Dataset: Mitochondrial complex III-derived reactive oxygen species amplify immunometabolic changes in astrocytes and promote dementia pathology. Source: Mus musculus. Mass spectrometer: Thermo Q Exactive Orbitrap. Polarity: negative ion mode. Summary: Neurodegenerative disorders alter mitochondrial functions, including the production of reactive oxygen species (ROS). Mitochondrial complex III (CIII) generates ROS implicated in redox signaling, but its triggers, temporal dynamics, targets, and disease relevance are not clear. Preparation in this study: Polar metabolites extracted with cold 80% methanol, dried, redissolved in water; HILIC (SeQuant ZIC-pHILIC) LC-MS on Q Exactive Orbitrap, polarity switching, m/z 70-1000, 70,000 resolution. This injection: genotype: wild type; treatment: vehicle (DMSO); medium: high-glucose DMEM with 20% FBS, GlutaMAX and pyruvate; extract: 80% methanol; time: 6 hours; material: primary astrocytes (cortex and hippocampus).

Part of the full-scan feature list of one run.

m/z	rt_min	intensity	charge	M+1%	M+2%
127.051	12.78	6.9e4	-	-	-
804.785	12.78	6.2e4	-	-	-
174.041	12.78	4.7e4	-	-	-
561.143	12.78	4.5e4	-	-	-
149.994	12.78	3.9e4	-	-	-
172.062	12.78	3.4e4	-	-	-
178.884	12.80	3.7e5	-	-	-
172.025	12.80	1.6e5	-	-	-
140.035	12.80	1.5e5	-	-	-
143.108	12.80	1.0e5	-	-	-
145.008	12.80	8.8e4	-	-	-
191.056	12.80	8.8e4	-	-	-
612.801	12.80	6.9e4	-	-	-
233.155	12.80	6.9e4	-	-	-
170.997	12.80	6.7e4	-	-	-
116.983	12.80	5.4e4	-	-	-
114.002	12.80	5.1e4	-	-	-
179.884	12.80	4.0e4	-	-	-
173.082	12.80	3.9e4	-	-	-
215.033	12.80	3.1e4	-	-	-
620.805	12.80	2.8e4	-	-	-
241.059	12.82	2.5e5	-	-	-
414.867	12.82	8.5e4	-	-	-
145.019	12.82	7.3e4	-	-	-
198.899	12.82	6.8e4	-	-	-
153.019	12.82	5.0e4	-	-	-
94.972	12.82	5.0e4	-	-	-
227.201	12.82	4.6e4	-	-	-
142.026	12.82	4.1e4	-	-	-
140.072	12.82	3.2e4	-	-	-
261.001	12.84	1.8e5	-	-	-
176.929	12.84	1.4e5	-	-	-
82.041	12.84	5.3e4	-	-	-
112.052	12.84	3.0e4	-	-	-
112.922	12.84	2.9e4	-	-	-
510.859	12.86	2.6e5	-	-	-
193.953	12.86	2.6e5	-	-	-
608.835	12.86	1.3e5	-	-	-
95.025	12.86	9.7e4	-	-	-
207.014	12.86	8.2e4	-	-	-
202.029	12.86	7.9e4	-	-	-
632.781	12.86	7.7e4	-	-	-
124.007	12.86	7.3e4	-	-	-
135.031	12.86	6.4e4	-	-	-
480.982	12.86	6.2e4	-	-	-
194.876	12.86	5.8e4	-	-	-
284.947	12.86	5.5e4	-	-	-
611.798	12.86	5.5e4	-	-	-
730.753	12.86	4.0e4	-	-	-
818.590	12.86	3.7e4	-	-	-
143.054	12.86	3.5e4	-	-	-
97.029	12.86	3.3e4	-	-	-
518.844	12.86	3.1e4	-	-	-
176.035	12.86	3.1e4	-	-	-
196.885	12.86	3.1e4	-	-	-
194.901	12.88	2.2e5	-	-	-
95.976	12.88	1.7e5	-	-	-
268.988	12.88	1.4e5	-	-	-
103.004	12.88	1.3e5	-	-	-
210.007	12.88	9.9e4	-	-	-
538.818	12.88	6.1e4	-	-	-
630.817	12.88	6.1e4	-	-	-
154.975	12.88	5.9e4	-	-	-
135.971	12.88	5.7e4	-	-	-
282.962	12.88	3.5e4	-	-	-
138.056	12.88	3.5e4	-	-	-
204.026	12.88	2.9e4	-	-	-
902.759	12.88	2.9e4	-	-	-
135.045	12.90	3.0e5	-	-	-
166.993	12.90	2.3e5	-	-	-
137.986	12.90	8.6e4	-	-	-
511.846	12.90	5.2e4	-	-	-
526.832	12.90	5.2e4	-	-	-
122.033	12.90	4.6e4	-	-	-
197.012	12.90	4.2e4	-	-	-
154.928	12.90	3.6e4	-	-	-
123.028	12.90	3.6e4	-	-	-
267.991	12.90	3.4e4	-	-	-
180.066	12.90	3.3e4	-	-	-
165.067	12.90	2.9e4	-	-	-
387.010	12.92	2.2e5	-	-	-
532.842	12.92	9.9e4	-	-	-
179.035	12.92	4.1e4	-	-	-
484.986	12.92	3.2e4	-	-	-
172.098	12.92	3.1e4	-	-	-
141.019	12.94	1.2e5	-	-	-
532.825	12.94	1.0e5	-	-	-
125.036	12.94	9.0e4	-	-	-
158.082	12.94	6.6e4	-	-	-
706.810	12.94	6.2e4	-	-	-
164.035	12.94	5.3e4	-	-	-
256.236	12.94	3.6e4	-	-	-
110.036	12.94	3.4e4	-	-	-
150.056	12.94	3.1e4	-	-	-
305.032	12.96	6.3e4	-	-	-
185.118	12.96	3.9e4	-	-	-
253.093	12.96	3.7e4	-	-	-
134.036	12.96	3.0e4	-	-	-
826.760	12.98	4.7e4	-	-	-
96.945	12.98	4.0e4	-	-	-
113.061	12.98	3.4e4	-	-	-
434.864	13.00	1.1e5	-	-	-
132.975	13.00	1.0e5	-	-	-
308.098	13.00	6.8e4	-	-	-
728.788	13.00	6.0e4	-	-	-
90.028	13.00	5.7e4	-	-	-
552.802	13.00	4.5e4	-	-	-
194.997	13.00	3.2e4	-	-	-
145.087	13.00	2.9e4	-	-	-
237.980	13.02	3.5e5	-	-	-
281.978	13.02	2.0e5	-	-	-
156.912	13.02	1.8e5	-	-	-
272.947	13.02	1.0e5	-	-	-
336.954	13.02	8.5e4	-	-	-
425.080	13.02	8.4e4	-	-	-
458.852	13.02	6.4e4	-	-	-
434.851	13.02	5.0e4	-	-	-
379.955	13.02	5.0e4	-	-	-
336.886	13.02	4.8e4	-	-	-
252.960	13.02	3.7e4	-	-	-
401.937	13.02	3.5e4	-	-	-
454.838	13.02	3.4e4	-	-	-
152.046	13.02	3.4e4	-	-	-
266.967	13.05	1.6e5	-	-	-
252.973	13.05	1.1e5	-	-	-
254.936	13.05	5.2e4	-	-	-
308.968	13.05	3.3e4	-	-	-
127.999	13.05	2.9e4	-	-	-
274.025	13.07	2.5e5	1	16	38
125.044	13.07	6.8e4	-	-	-
391.966	13.07	4.4e4	-	-	-
139.999	13.07	4.1e4	-	-	-
196.013	13.09	1.1e5	-	-	-
331.947	13.09	1.0e5	-	-	-
157.050	13.09	7.9e4	-	-	-
101.061	13.09	6.4e4	-	-	-
350.937	13.09	3.9e4	-	-	-
72.993	13.11	1.3e5	-	-	-
290.981	13.11	1.3e5	-	-	-
919.865	13.11	1.1e5	-	-	-
215.005	13.11	8.5e4	-	-	-
129.030	13.11	5.9e4	-	-	-
129.092	13.11	5.1e4	-	-	-
156.005	13.11	4.4e4	-	-	-
150.020	13.11	3.6e4	-	-	-
308.992	13.13	2.2e5	-	-	-
241.012	13.13	1.3e5	-	-	-
232.939	13.13	1.0e5	-	-	-
386.969	13.13	7.2e4	-	-	-
147.020	13.13	6.9e4	-	-	-
154.051	13.13	6.0e4	-	-	-
123.902	13.13	5.8e4	-	-	-
303.012	13.13	4.3e4	-	-	-
350.950	13.13	4.2e4	-	-	-
821.888	13.15	2.4e5	1	21	-
745.893	13.15	1.5e5	1	35	-
661.979	13.15	8.0e4	-	-	-
941.843	13.15	6.1e4	-	-	-
126.031	13.17	1.3e5	-	-	-
156.001	13.17	8.5e4	-	-	-
127.004	13.17	6.9e4	-	-	-
136.991	13.17	6.6e4	-	-	-
783.887	13.17	4.5e4	-	-	-
121.040	13.17	4.5e4	-	-	-
96.009	13.19	9.4e4	-	-	-
171.103	13.19	7.5e4	-	-	-
843.867	13.19	7.0e4	-	-	-
80.437	13.19	3.6e4	-	-	-
178.978	13.19	3.2e4	-	-	-
576.946	13.21	2.7e5	1	42	-
282.462	13.21	2.6e5	-	-	-
349.054	13.21	1.4e5	-	-	-
319.043	13.21	1.2e5	-	-	-
734.902	13.21	1.1e5	2	66	-
260.860	13.21	9.1e4	-	-	-
578.447	13.21	7.8e4	-	-	-
830.443	13.21	6.1e4	2	68	-
890.417	13.21	6.0e4	2	78	-
315.957	13.21	5.6e4	-	-	-
391.021	13.21	5.6e4	-	-	-
361.452	13.21	5.3e4	-	-	-
126.056	13.21	4.8e4	-	-	-
841.429	13.21	3.8e4	2	150	-
149.035	13.21	3.1e4	-	-	-
603.965	13.23	2.8e5	1	14	-
674.923	13.23	2.6e5	2	52	-
313.462	13.23	2.5e5	-	-	-
286.478	13.23	2.1e5	-	-	-
252.490	13.23	1.7e5	-	-	-
626.435	13.23	1.2e5	1	41	-
595.491	13.23	9.6e4	-	-	-
176.981	13.23	9.1e4	-	-	-
272.480	13.23	9.1e4	-	-	-
781.455	13.23	6.4e4	-	-	-
573.963	13.23	5.9e4	-	-	-
156.998	13.23	5.8e4	-	-	-
217.003	13.23	5.8e4	-	-	-
859.972	13.23	5.5e4	-	-	-
753.442	13.23	5.5e4	-	-	-
314.965	13.23	5.4e4	-	-	-
563.933	13.23	5.2e4	-	-	-
227.015	13.23	5.0e4	-	-	-
168.030	13.23	4.8e4	-	-	-
707.924	13.23	4.5e4	-	-	-
94.990	13.23	4.4e4	-	-	-
784.886	13.23	4.4e4	-	-	-
637.922	13.23	4.2e4	-	-	-
701.941	13.23	4.1e4	-	-	-
302.464	13.23	3.3e4	-	-	-
516.973	13.25	3.8e5	2	49	-
316.954	13.25	2.9e5	-	-	-
264.976	13.25	2.6e5	2	28	-
546.502	13.25	2.5e5	2	48	-
236.987	13.25	2.4e5	-	-	-
535.037	13.25	1.9e5	-	-	-
294.986	13.25	1.5e5	2	34	-
334.481	13.25	1.1e5	2	33	-
685.912	13.25	1.1e5	-	-	-
565.962	13.25	1.1e5	-	-	-
392.903	13.25	9.6e4	-	-	-
235.991	13.25	7.1e4	-	-	-
587.030	13.25	6.1e4	-	-	-
321.480	13.25	5.9e4	-	-	-
212.980	13.25	4.3e4	-	-	-
167.046	13.25	4.3e4	-	-	-
163.040	13.25	4.0e4	-	-	-
130.015	13.25	4.0e4	-	-	-
143.046	13.25	3.8e4	-	-	-
939.906	13.25	3.8e4	-	-	-
150.002	13.25	3.7e4	-	-	-
588.435	13.25	3.6e4	-	-	-
283.461	13.25	3.1e4	-	-	-
609.961	13.27	1.3e5	1	27	-
97.041	13.27	7.1e4	-	-	-
506.026	13.27	7.0e4	-	-	-
588.028	13.27	6.4e4	-	-	-
508.012	13.27	5.0e4	-	-	-
879.431	13.27	3.4e4	-	-	-
172.061	13.27	3.1e4	-	-	-
844.865	13.27	2.9e4	-	-	-
647.916	13.29	1.4e5	-	-	-
577.447	13.29	1.4e5	-	-	-
636.924	13.29	6.9e4	-	-	-
724.412	13.29	6.0e4	-	-	-
135.050	13.29	5.4e4	-	-	-
595.992	13.29	4.6e4	-	-	-
908.960	13.29	4.5e4	2	55	-
669.969	13.29	3.8e4	-	-	-
149.061	13.29	3.1e4	-	-	-
663.024	13.31	8.2e4	-	-	-
655.467	13.31	6.1e4	-	-	-
587.939	13.31	5.6e4	-	-	-
141.264	13.31	4.7e4	-	-	-
782.980	13.31	4.6e4	-	-	-
287.477	13.31	4.6e4	-	-	-
149.024	13.31	4.1e4	-	-	-
704.456	13.31	3.7e4	-	-	-
163.015	13.31	3.0e4	-	-	-
149.009	13.33	2.5e5	-	-	-
169.025	13.33	4.4e4	-	-	-
155.021	13.33	3.8e4	-	-	-
87.045	13.33	3.2e4	-	-	-
686.411	13.35	4.4e4	2	122	-
447.031	13.35	3.3e4	-	-	-
685.007	13.37	8.1e4	-	-	-
225.985	13.37	5.5e4	-	-	-
648.917	13.37	4.5e4	-	-	-
179.046	13.37	4.0e4	-	-	-
116.983	13.37	3.1e4	-	-	-
128.018	13.37	3.0e4	-	-	-
421.425	13.39	6.7e4	-	-	-
372.436	13.39	5.0e4	-	-	-
165.019	13.41	1.7e5	-	-	-
742.068	13.41	1.6e5	1	32	-
194.943	13.41	1.5e5	-	-	-
198.893	13.41	7.3e4	-	-	-
354.838	13.41	6.7e4	-	-	-
287.995	13.41	5.3e4	-	-	-
142.014	13.41	3.9e4	-	-	-
481.404	13.41	3.5e4	-	-	-
140.976	13.41	2.8e4	-	-	-
193.953	13.43	1.7e5	-	-	-
512.822	13.43	1.2e5	-	-	-
458.853	13.43	4.7e4	-	-	-
296.869	13.43	4.3e4	-	-	-
121.040	13.43	3.6e4	-	-	-
271.930	13.43	3.4e4	-	-	-
315.879	13.43	2.8e4	-	-	-
194.938	13.45	7.6e4	-	-	-
194.939	13.45	7.5e4	-	-	-
154.975	13.45	3.3e4	-	-	-
374.846	13.45	3.0e4	-	-	-
149.994	13.45	2.9e4	-	-	-
181.025	13.45	2.8e4	-	-	-
246.062	13.48	1.8e5	-	-	-
414.846	13.48	1.4e5	-	-	-
394.846	13.48	1.3e5	-	-	-
352.890	13.48	1.2e5	-	-	-
255.913	13.48	8.1e4	-	-	-
432.856	13.48	5.9e4	-	-	-
378.886	13.48	4.2e4	-	-	-
500.972	13.48	3.9e4	-	-	-
101.036	13.48	3.3e4	-	-	-
840.044	13.48	3.1e4	-	-	-
195.950	13.48	2.9e4	-	-	-
95.976	13.50	1.6e5	-	-	-
142.998	13.50	1.6e5	-	-	-
510.844	13.50	1.1e5	-	-	-
275.088	13.50	8.2e4	-	-	-
194.956	13.50	5.9e4	-	-	-
272.924	13.50	5.3e4	-	-	-
176.943	13.50	4.8e4	-	-	-
336.875	13.50	4.4e4	-	-	-
98.001	13.50	3.6e4	-	-	-
314.880	13.52	3.1e5	-	-	-
236.903	13.52	2.9e5	-	-	-
99.009	13.52	2.1e5	-	-	-
532.826	13.52	9.3e4	-	-	-
127.040	13.52	6.9e4	-	-	-
413.870	13.52	4.9e4	-	-	-
300.942	13.52	3.5e4	-	-	-
474.812	13.52	2.9e4	-	-	-
434.864	13.54	9.2e4	-	-	-
234.913	13.54	7.6e4	-	-	-
404.053	13.54	5.5e4	-	-	-
173.009	13.54	4.8e4	-	-	-
414.868	13.54	4.1e4	-	-	-
200.986	13.54	4.0e4	-	-	-
392.857	13.54	3.4e4	-	-	-
332.890	13.54	3.4e4	-	-	-
321.055	13.54	3.3e4	-	-	-
140.072	13.54	3.0e4	-	-	-
412.882	13.56	3.4e5	-	-	-
256.910	13.56	5.7e4	-	-	-
272.019	13.56	5.1e4	-	-	-
330.879	13.56	4.0e4	-	-	-
532.843	13.56	3.8e4	-	-	-
534.803	13.56	3.7e4	-	-	-
370.989	13.56	3.5e4	-	-	-
510.860	13.56	3.3e4	-	-	-
643.116	13.56	3.0e4	-	-	-
412.869	13.58	3.6e5	-	-	-
274.872	13.58	2.8e5	-	-	-
273.013	13.58	1.9e5	-	-	-
252.924	13.58	1.3e5	-	-	-
182.997	13.58	1.3e5	-	-	-
96.973	13.58	6.9e4	-	-	-
114.936	13.58	5.5e4	-	-	-
374.914	13.58	4.1e4	-	-	-
256.917	13.58	3.9e4	-	-	-
456.833	13.58	3.4e4	-	-	-
369.976	13.60	1.6e5	-	-	-
332.980	13.60	5.3e4	-	-	-
157.025	13.60	3.9e4	-	-	-
162.041	13.60	3.4e4	-	-	-
552.803	13.60	3.1e4	-	-	-
314.893	13.62	1.5e5	-	-	-
625.186	13.62	5.3e4	-	-	-
454.976	13.62	4.6e4	-	-	-
296.894	13.62	3.8e4	-	-	-
277.938	13.62	3.2e4	-	-	-
416.966	13.62	3.2e4	-	-	-
378.981	13.62	2.9e4	-	-	-
261.073	13.65	6.7e4	-	-	-
454.838	13.65	4.9e4	-	-	-
337.000	13.65	4.3e4	-	-	-
312.891	13.65	3.1e4	-	-	-
200.943	13.65	3.0e4	-	-	-
361.029	13.67	1.4e5	-	-	-
476.958	13.67	3.6e4	-	-	-
172.098	13.67	3.0e4	-	-	-
130.014	13.67	3.0e4	-	-	-
402.011	13.69	1.2e5	-	-	-
216.013	13.69	3.1e4	-	-	-
445.016	13.71	1.6e5	-	-	-
154.087	13.71	7.2e4	-	-	-
457.993	13.71	7.1e4	-	-	-
264.960	13.71	5.1e4	-	-	-
141.056	13.71	3.2e4	-	-	-
633.128	13.73	1.3e5	1	26	-
317.099	13.73	4.0e4	-	-	-
503.092	13.73	2.9e4	-	-	-
116.043	13.73	2.9e4	-	-	-
306.067	13.75	1.6e5	2	35	-
205.035	13.75	1.5e5	-	-	-
184.992	13.75	1.4e5	-	-	-
731.102	13.75	8.6e4	-	-	-
338.066	13.75	8.3e4	-	-	-
135.031	13.75	4.4e4	-	-	-
247.057	13.75	4.1e4	-	-	-
263.962	13.75	4.1e4	-	-	-
807.098	13.75	4.0e4	-	-	-
140.012	13.75	3.5e4	-	-	-
709.121	13.77	2.9e5	1	29	15
184.977	13.77	1.6e5	-	-	-
829.079	13.77	6.4e4	-	-	-
184.919	13.77	3.7e4	-	-	-
184.971	13.77	3.6e4	-	-	-
178.044	13.77	2.9e4	-	-	-
185.001	13.77	2.9e4	-	-	-
